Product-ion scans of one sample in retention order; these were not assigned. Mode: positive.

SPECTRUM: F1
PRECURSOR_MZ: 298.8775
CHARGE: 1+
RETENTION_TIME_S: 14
# m/e|relative abundance %
74.0823|5
80.9479|100
82.9451|42
104.9921|11
112.8956|42
114.8932|31
115.9343|6
120.0033|29
124.0945|57
134.0192|5
141.0348|6
142.1052|9
164.0293|8
169.9858|10
239.1138|29
280.2092|7
//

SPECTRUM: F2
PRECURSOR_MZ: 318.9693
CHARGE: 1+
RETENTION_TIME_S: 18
# m/e|relative abundance %
80.9480|100
82.9450|15
95.0604|2
135.0028|12
138.9064|22
154.0970|2
190.0973|1
191.0404|3
194.0220|3
198.8620|1
200.0395|1
203.0525|93
204.0561|3
//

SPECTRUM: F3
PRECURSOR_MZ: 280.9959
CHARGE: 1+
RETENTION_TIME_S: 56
# m/e|relative abundance %
84.9598|23
152.9122|4
174.9687|9
197.9969|17
253.0010|86
259.9779|5
266.9809|5
268.9964|6
271.0114|100
271.0362|7
280.9973|22
//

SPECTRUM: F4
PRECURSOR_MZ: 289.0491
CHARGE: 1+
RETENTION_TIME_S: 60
# m/e|relative abundance %
56.9652|7
84.9596|6
132.0807|3
174.0227|5
192.0331|15
206.0488|4
215.0493|9
217.0649|19
222.0443|2
233.0599|3
235.0755|12
237.9088|4
243.0436|7
261.0543|100
262.0582|7
266.9845|3
279.0647|41
289.0488|2
//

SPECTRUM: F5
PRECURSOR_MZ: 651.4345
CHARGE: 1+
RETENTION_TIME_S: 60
# m/e|relative abundance %
140.9440|5
158.0935|6
188.0704|10
217.0653|9
219.2098|5
261.0544|100
262.0577|7
279.0653|32
336.4105|6
401.7847|5
405.1452|5
430.1075|7
447.1335|51
448.1342|11
484.3933|6
524.0823|5
533.5287|5
639.9925|5
//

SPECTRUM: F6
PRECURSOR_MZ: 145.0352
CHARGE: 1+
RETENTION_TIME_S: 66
# m/e|relative abundance %
56.9652|5
62.9293|3
84.9598|100
85.0286|1
85.9632|2
97.0076|6
100.0215|1
102.9702|30
103.9555|2
118.0650|5
120.9808|19
121.9661|18
122.0192|68
138.9913|2
//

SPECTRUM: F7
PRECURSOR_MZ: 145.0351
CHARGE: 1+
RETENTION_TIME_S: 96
# m/e|relative abundance %
56.9652|4
62.9294|4
84.9598|100
85.0285|1
85.9631|2
86.9556|1
97.0075|6
99.0442|1
102.9702|30
103.9552|2
104.0086|1
120.9808|20
121.9661|22
122.0192|74
138.9910|2
//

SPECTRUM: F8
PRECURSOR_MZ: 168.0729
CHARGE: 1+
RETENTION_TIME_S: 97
# m/e|relative abundance %
56.9652|4
84.9597|100
85.9630|3
102.9702|28
105.9629|5
116.9661|6
120.9807|20
125.9855|2
126.9716|3
138.9911|2
139.9817|4
140.9514|2
143.9968|7
144.9606|2
144.9827|2
145.0571|4
151.1228|2
154.0626|3
//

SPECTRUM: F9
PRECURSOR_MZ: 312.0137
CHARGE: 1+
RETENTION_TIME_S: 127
# m/e|relative abundance %
100.8744|4
192.9103|9
193.0714|5
194.0797|100
220.9045|9
238.9162|6
248.9001|18
266.9091|8
288.9261|15
//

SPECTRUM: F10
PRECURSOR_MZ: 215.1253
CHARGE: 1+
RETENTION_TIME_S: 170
# m/e|relative abundance %
84.9598|28
134.9041|5
151.9378|9
157.0257|11
176.9391|7
215.1251|100
//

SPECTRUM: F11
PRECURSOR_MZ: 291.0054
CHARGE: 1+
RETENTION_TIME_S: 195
# m/e|relative abundance %
84.9597|9
150.9615|6
192.9113|9
194.9740|30
212.9843|27
220.9065|9
221.9844|12
238.9160|7
239.9942|8
248.9012|13
249.9796|100
256.1986|8
267.9904|54
//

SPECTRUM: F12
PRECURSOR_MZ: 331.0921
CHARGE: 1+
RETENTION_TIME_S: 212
# m/e|relative abundance %
95.8794|2
254.0817|11
270.0761|20
308.8992|14
331.0922|100
//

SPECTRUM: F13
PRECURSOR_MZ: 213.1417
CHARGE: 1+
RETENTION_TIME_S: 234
# m/e|relative abundance %
62.9474|6
72.1032|6
83.0215|6
84.9597|11
88.0757|49
129.0480|24
131.0265|6
131.9297|24
145.0431|11
149.9405|100
153.9535|7
167.9510|6
195.1313|10
213.1418|75
//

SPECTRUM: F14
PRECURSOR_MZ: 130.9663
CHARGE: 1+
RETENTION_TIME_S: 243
# m/e|relative abundance %
71.9295|2
72.9373|8
77.9987|4
79.0179|2
87.0040|100
88.0042|12
88.0231|11
90.9476|5
96.0092|16
97.0094|10
97.0283|4
99.0035|2
99.0133|2
103.0541|9
113.9636|33
115.9638|3
122.0191|4
125.9609|4
//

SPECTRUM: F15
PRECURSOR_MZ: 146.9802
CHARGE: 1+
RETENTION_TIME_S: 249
# m/e|relative abundance %
64.9276|15
83.0128|1
84.0443|5
84.9596|6
88.9527|3
97.0076|6
102.0550|1
102.9700|1
105.9537|8
120.0241|1
121.9662|1
122.0194|5
122.9695|1
123.9643|100
124.0149|30
130.0500|1
142.0253|5
146.9806|4
//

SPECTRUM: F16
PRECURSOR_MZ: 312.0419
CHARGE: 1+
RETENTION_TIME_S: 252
# m/e|relative abundance %
84.9597|21
107.0489|5
130.0651|100
174.8993|5
192.9113|27
204.0109|7
210.9206|19
217.9903|19
220.9061|6
221.1078|5
235.8646|4
236.0007|5
238.9168|17
245.0378|17
248.8997|50
264.1487|23
266.9104|46
288.9266|19
//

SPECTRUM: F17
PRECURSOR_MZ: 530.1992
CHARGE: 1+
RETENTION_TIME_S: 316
# m/e|relative abundance %
56.9653|3
154.9319|7
172.9428|31
190.9532|34
195.9586|19
213.9693|19
327.1624|7
345.1739|10
363.1846|9
407.1194|14
425.1304|29
426.1334|3
443.1411|100
444.1443|10
448.1452|2
461.1504|3
466.1576|4
484.1679|2
//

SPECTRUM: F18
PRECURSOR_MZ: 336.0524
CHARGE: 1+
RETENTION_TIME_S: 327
# m/e|relative abundance %
75.0018|3
183.8363|3
194.0029|4
209.0262|53
210.0262|3
223.0407|4
227.0363|17
249.0211|5
251.0365|25
253.0155|100
265.0146|4
267.0322|6
269.0467|72
292.0630|5
313.0352|4
336.0553|4
//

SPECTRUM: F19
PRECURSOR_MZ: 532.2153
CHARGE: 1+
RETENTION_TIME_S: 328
# m/e|relative abundance %
56.9653|5
154.9320|15
172.9427|68
190.9532|72
195.9587|57
213.9692|63
218.9749|4
257.2257|4
258.2290|6
347.1889|12
365.2004|8
409.1331|8
427.1454|33
428.1509|3
445.1566|100
446.1587|11
468.1737|4
486.1823|16
//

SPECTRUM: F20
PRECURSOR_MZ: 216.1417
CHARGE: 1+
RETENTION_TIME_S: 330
# m/e|relative abundance %
54.0190|2
68.9261|2
92.0526|16
92.9003|5
133.9271|5
151.9377|36
157.0266|5
176.1467|15
216.1417|100
//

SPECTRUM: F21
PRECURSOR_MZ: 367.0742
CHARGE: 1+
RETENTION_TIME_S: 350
# m/e|relative abundance %
57.0341|4
90.9768|3
184.0882|7
185.0962|100
186.0990|7
201.0907|8
241.0297|1
247.0049|15
259.0412|8
260.9848|8
265.0151|9
273.0205|10
278.9938|1
288.0307|9
289.0151|1
291.0312|4
303.0310|4
344.0588|6
//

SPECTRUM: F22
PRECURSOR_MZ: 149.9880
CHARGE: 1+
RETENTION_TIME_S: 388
# m/e|relative abundance %
67.9352|26
77.9988|7
86.0065|22
87.0041|100
95.0309|4
96.0094|21
99.0033|8
100.0243|9
105.0032|7
105.9628|9
110.0201|7
113.9639|22
122.0190|23
126.9719|24
128.0193|21
131.9743|27
140.9515|18
144.9823|20
//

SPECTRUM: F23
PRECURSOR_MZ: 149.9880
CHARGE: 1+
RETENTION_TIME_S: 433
# m/e|relative abundance %
67.9352|21
77.9990|5
86.0064|12
86.0259|4
87.0041|100
96.0093|14
100.0244|6
105.9630|3
109.0760|5
110.0202|7
111.9684|5
113.9638|30
122.0196|7
126.9720|16
128.0190|8
131.9741|20
140.9511|13
144.9825|10
//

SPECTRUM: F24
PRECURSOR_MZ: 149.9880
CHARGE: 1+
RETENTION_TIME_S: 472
# m/e|relative abundance %
67.9352|19
68.9431|2
77.9987|6
86.0064|14
87.0041|100
96.0094|14
109.0761|3
110.0201|7
110.0838|3
111.9683|5
113.9637|27
118.9429|2
126.9720|15
128.0191|6
131.9743|21
140.9512|12
144.9826|11
146.9744|3
//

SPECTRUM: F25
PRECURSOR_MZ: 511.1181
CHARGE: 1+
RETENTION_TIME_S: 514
# m/e|relative abundance %
71.0859|3
104.1069|7
184.0740|3
208.8817|6
226.8935|3
281.1193|8
299.1305|3
301.1455|9
319.1564|7
333.1504|2
389.0714|6
391.0866|32
429.0649|21
447.0764|100
448.0753|12
465.0871|40
466.0929|3
470.0923|10
//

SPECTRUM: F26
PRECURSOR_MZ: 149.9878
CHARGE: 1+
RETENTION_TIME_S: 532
# m/e|relative abundance %
67.9352|10
77.9988|5
86.0064|16
87.0041|100
95.0117|3
96.0093|17
109.0760|3
110.0201|9
110.0838|3
111.9682|5
113.9637|29
126.9720|9
129.9790|4
131.9742|22
133.0756|2
140.9511|5
144.9825|6
146.9744|2
//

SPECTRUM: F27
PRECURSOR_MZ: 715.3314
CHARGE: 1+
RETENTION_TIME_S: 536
# m/e|relative abundance %
86.0965|1
184.0738|5
237.0579|4
241.0517|1
243.0669|2
255.0690|6
283.1138|3
331.1329|9
333.1505|28
334.1551|1
335.1663|100
336.1705|10
351.1602|6
353.1765|4
376.1946|5
574.3622|2
575.1528|1
715.3315|24
//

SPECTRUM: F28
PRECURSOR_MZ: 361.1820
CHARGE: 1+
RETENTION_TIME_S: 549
# m/e|relative abundance %
69.0446|1
86.8737|1
90.9472|2
94.9840|2
163.0742|2
172.9886|2
213.0193|2
215.0524|3
227.0358|2
251.0746|2
309.1307|2
357.1511|7
359.1665|16
361.1827|100
//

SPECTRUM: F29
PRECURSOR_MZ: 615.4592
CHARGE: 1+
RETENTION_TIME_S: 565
# m/e|relative abundance %
57.0618|2
67.0547|2
81.0696|2
82.0567|2
86.0964|2
95.0855|3
104.1070|2
108.0697|2
109.1016|2
133.1239|2
155.8322|2
245.8627|2
445.1287|2
482.4673|2
494.0415|2
615.4587|100
//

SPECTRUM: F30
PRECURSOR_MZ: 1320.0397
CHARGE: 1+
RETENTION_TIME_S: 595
# m/e|relative abundance %
61.9247|3
86.0964|62
89.1159|4
107.0268|4
146.9816|41
179.9113|4
183.7984|4
184.0732|5
311.1832|4
362.2911|4
408.0147|4
542.4902|100
543.4951|13
666.4807|45
667.4847|6
725.5571|46
775.6091|5
1208.8691|5
//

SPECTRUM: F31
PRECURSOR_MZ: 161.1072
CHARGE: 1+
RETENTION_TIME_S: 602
# m/e|relative abundance %
64.9274|7
68.0397|7
119.9573|10
121.0759|10
123.9643|14
137.9798|38
151.1688|8
161.1071|100
//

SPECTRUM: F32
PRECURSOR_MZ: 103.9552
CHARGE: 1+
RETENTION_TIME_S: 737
# m/e|relative abundance %
60.0811|8
62.9295|100
//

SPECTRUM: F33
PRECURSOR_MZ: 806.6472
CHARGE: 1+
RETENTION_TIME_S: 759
# m/e|relative abundance %
54.0040|7
86.0966|7
86.9160|8
114.0722|9
166.0233|8
184.0734|100
196.9329|9
246.9893|8
251.9680|8
255.9482|7
313.3495|8
339.7716|9
495.7185|10
566.1659|9
806.6455|59
//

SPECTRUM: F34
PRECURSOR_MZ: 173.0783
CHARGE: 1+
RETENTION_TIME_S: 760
# m/e|relative abundance %
75.1050|3
148.9772|20
150.9754|15
173.0785|100
//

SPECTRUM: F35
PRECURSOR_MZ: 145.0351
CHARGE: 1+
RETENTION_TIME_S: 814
# m/e|relative abundance %
56.9653|4
62.9294|8
84.9597|100
85.9630|2
97.0075|5
98.0966|2
99.0440|3
102.9702|30
103.9556|5
116.9720|2
118.9673|2
120.9808|18
121.9661|49
122.0192|64
125.9862|1
126.9718|2
138.9912|3
140.9513|2
//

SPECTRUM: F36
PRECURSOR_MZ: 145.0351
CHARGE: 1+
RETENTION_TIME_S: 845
# m/e|relative abundance %
56.9652|4
62.9294|10
67.9352|1
84.9597|100
85.9632|3
86.9556|1
97.0075|7
99.0439|2
102.9702|31
103.9556|5
104.0085|1
118.9675|1
120.9807|19
121.9661|56
122.0191|84
126.9714|1
138.9917|2
145.0351|2
//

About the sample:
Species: Homo sapiens
Mass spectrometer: Q Exactive
Extract: 80% ethanol
Method: Kinetex 1.7 um C18
Dose: dilution factor 1
Material: serum (NIST SRM 1950)
Data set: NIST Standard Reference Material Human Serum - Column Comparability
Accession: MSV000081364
